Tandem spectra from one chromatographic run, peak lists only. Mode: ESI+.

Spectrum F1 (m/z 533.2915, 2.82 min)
89.058 55
115.055 52
133.085 166
153.033 31
162.097 35
171.061 37
178.110 43
207.112 42
361.705 35
515.319 28
530.303 33
531.220 28
531.275 104
533.293 999

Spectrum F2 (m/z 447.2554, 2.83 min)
121.099 22
127.073 15
128.069 53
133.102 20
161.136 26
274.222 15
305.158 17
382.211 15
428.319 21
430.331 339
431.330 53
445.141 16
445.265 51
447.257 999

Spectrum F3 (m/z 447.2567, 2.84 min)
121.072 19
128.070 92
137.044 16
156.101 22
161.131 40
255.205 16
412.326 20
428.318 76
429.324 24
430.332 654
431.335 141
432.347 21
445.259 19
447.256 999

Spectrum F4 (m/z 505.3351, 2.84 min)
89.059 22
131.086 13
155.084 9
166.088 13
262.157 9
339.690 8
353.222 9
422.250 9
468.249 12
486.263 16
487.272 10
503.241 31
503.316 53
505.334 999

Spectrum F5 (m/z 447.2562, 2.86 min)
107.086 32
128.072 142
137.110 27
145.102 38
161.136 46
177.108 34
255.210 39
428.320 221
429.318 46
430.332 999
431.335 232
432.338 42
445.243 62
447.258 737

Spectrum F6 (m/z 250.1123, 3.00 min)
85.063 39
98.976 38
103.055 53
134.046 225
151.073 36
152.055 72
182.048 949
183.053 99
185.136 39
194.051 121
195.059 77
201.038 48
239.118 38
250.113 999

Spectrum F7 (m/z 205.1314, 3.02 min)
119.084 119
139.114 137
188.119 126
195.077 115
200.938 108
205.129 999

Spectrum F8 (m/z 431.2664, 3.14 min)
84.080 60
110.036 38
137.045 999
138.046 59
139.109 41
277.222 50
366.033 42
387.235 108
413.253 656
414.258 144
414.340 148
416.344 38
429.281 920
431.270 584

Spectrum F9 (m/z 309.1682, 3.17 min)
81.034 150
93.071 225
123.096 170
163.124 143
167.155 126
179.154 126
249.141 242
264.231 170
268.027 181
279.129 143
291.146 136
301.675 150
307.150 218
309.169 999

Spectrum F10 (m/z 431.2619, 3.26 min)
121.102 7
137.045 108
171.139 20
287.145 9
415.271 7
431.261 999

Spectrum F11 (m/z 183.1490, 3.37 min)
97.099 135
109.099 111
115.979 127
116.937 115
117.979 73
141.958 115
156.095 77
156.139 999
157.144 400
159.969 315
160.973 108
183.146 692

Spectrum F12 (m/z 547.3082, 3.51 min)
103.039 18
111.080 18
119.083 16
161.131 18
173.135 15
227.199 24
233.075 16
247.164 17
403.196 23
501.309 25
503.326 15
544.373 16
545.366 503
547.308 999

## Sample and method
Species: Homo sapiens
MS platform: maXis
Study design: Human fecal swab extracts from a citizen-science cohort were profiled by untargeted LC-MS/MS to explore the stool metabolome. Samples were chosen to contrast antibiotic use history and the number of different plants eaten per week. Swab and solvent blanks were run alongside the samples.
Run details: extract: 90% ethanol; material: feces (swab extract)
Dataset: AMG 500 09202016
